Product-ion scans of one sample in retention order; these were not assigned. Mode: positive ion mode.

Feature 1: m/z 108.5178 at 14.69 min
**++++, > 60 %** 98.0134	97.0105	88.0052
**+++, 25–60 %** 106.0137	96.0123
**++, 5–25 %** 105.0161	89.0017	87.0072	77.9989	74.9974

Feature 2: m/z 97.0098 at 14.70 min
**++++, > 60 %** 97.0100
**+++, 25–60 %** 88.0045
**++, 5–25 %** 95.0163	87.0051	79.0008	77.9991	77.9404	76.9314

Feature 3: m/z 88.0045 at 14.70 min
**++++, > 60 %** 88.0045
**++, 5–25 %** 79.9966	79.0028

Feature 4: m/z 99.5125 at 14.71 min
**++++, > 60 %** 97.0097	88.0044
**+++, 25–60 %** 98.0069
**++, 5–25 %** 89.0023	83.9968	78.9992
**+, ≤ 5 %** 79.9974

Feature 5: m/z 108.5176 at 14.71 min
**++++, > 60 %** 98.0139
**+++, 25–60 %** 97.0101	88.0034
**++, 5–25 %** 107.0148	106.0145	100.0133	96.0103	89.0068	87.0043	86.0072

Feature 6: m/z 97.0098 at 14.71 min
**++++, > 60 %** 97.0110	88.0049
**+++, 25–60 %** 87.0054
**++, 5–25 %** 95.0095	93.9556	93.0008	89.0006	86.0068	83.9971	79.9965

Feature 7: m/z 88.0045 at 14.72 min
**++++, > 60 %** 88.0044
**+++, 25–60 %** 78.9986
**++, 5–25 %** 83.9960	76.9320	74.9923
**+, ≤ 5 %** 86.0059	84.0102

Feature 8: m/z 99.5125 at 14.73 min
**++++, > 60 %** 97.0098	88.0045
**+++, 25–60 %** 98.0072
**++, 5–25 %** 89.0024	78.9992
**+, ≤ 5 %** 96.0109	87.0048	83.9967	79.9973

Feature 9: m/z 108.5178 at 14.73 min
**++++, > 60 %** 98.0135	96.0099	87.0042
**+++, 25–60 %** 106.0147	97.0096	86.0074
**++, 5–25 %** 107.0161	99.9565	95.0112	88.0027

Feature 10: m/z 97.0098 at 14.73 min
**++++, > 60 %** 87.0043
**+++, 25–60 %** 97.0112	95.0132	88.0037
**++, 5–25 %** 94.0131	79.0191	79.0004

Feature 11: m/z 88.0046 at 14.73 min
**++++, > 60 %** 88.0045
**+++, 25–60 %** 86.0069	84.0020
**++, 5–25 %** 85.0066	84.9488	81.9400	80.0005	77.0016	74.9966

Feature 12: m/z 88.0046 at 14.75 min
**++++, > 60 %** 86.0044	77.9999
**+++, 25–60 %** 88.0045	84.9948	84.0000	76.0174	75.9476

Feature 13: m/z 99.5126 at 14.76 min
**++++, > 60 %** 97.0098	87.0043
**+++, 25–60 %** 96.0097	88.0049
**++, 5–25 %** 98.0060	89.0023	79.0001	77.9990
**+, ≤ 5 %** 85.0240	83.9956

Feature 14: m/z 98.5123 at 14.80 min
**++++, > 60 %** 96.0097	87.0043
**++, 5–25 %** 97.0095	88.0041	77.9996
**+, ≤ 5 %** 95.0119	88.0241	86.0075	82.9978

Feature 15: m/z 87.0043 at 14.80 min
**++++, > 60 %** 87.0026
**++, 5–25 %** 79.9510	75.4773

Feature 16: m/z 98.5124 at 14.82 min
**++++, > 60 %** 96.0096	87.0045
**++, 5–25 %** 97.0101	88.0054	82.9974	77.9993
**+, ≤ 5 %** 95.0128	86.0071

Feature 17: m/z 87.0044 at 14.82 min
**++++, > 60 %** 87.0047	77.0009

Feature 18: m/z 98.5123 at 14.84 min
**++++, > 60 %** 96.0095	87.0043
**++, 5–25 %** 97.0098	88.0052	77.9992
**+, ≤ 5 %** 95.0125	82.9964

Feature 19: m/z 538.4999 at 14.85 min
**++++, > 60 %** 507.4995	498.4920
**++, 5–25 %** 507.9943	498.7074	489.4792	442.4835	320.8284	308.9299	302.8166	95.0114

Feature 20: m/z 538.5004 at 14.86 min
**++++, > 60 %** 507.5008	498.4966
**++, 5–25 %** 516.5055	498.9984	451.4881	442.4810	404.4798	395.4867	299.9307	287.8256

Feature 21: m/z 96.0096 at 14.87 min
**++++, > 60 %** 96.0094	87.0040
**++, 5–25 %** 86.0069	77.9996
**+, ≤ 5 %** 94.0124	93.0170	88.0247	88.0057	82.9938	79.0171

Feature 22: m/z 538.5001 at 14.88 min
**++++, > 60 %** 507.4989
**+++, 25–60 %** 498.4903
**++, 5–25 %** 516.5117	510.5103	509.9919	507.9830	499.0076	487.0114	453.7423	320.9145

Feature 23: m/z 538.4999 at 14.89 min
**++++, > 60 %** 507.4995
**+++, 25–60 %** 498.4902
**++, 5–25 %** 508.0032	498.9997	487.9057	474.2975	473.9486	453.9427	342.9184	246.8283

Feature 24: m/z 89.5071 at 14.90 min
**++++, > 60 %** 87.0043
**++, 5–25 %** 77.9990
**+, ≤ 5 %** 88.0036	86.0064	85.0222	82.9964

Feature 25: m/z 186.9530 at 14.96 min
**++++, > 60 %** 163.9404	145.9302	128.9506	84.9597
**+++, 25–60 %** 181.9517	141.9582	135.9460	113.9644	105.9350	97.9686

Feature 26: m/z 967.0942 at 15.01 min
**++++, > 60 %** 922.0083
**++, 5–25 %** 923.0253	921.6965	789.9955	677.9760
**+, ≤ 5 %** 576.0080	544.7888	529.9583	324.9001	278.9068

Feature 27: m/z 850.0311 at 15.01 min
**++++, > 60 %** 850.0422	808.0054
**++, 5–25 %** 808.9893	675.9887	543.9646	523.9543	319.9340	299.9262	246.9204	161.0311

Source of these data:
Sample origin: Homo sapiens
Instrument: maXis 4G
Preparation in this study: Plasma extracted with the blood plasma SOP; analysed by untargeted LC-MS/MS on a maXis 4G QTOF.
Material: blood plasma
Clinical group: healthy
Data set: Nobel twin study blood plasma
Repository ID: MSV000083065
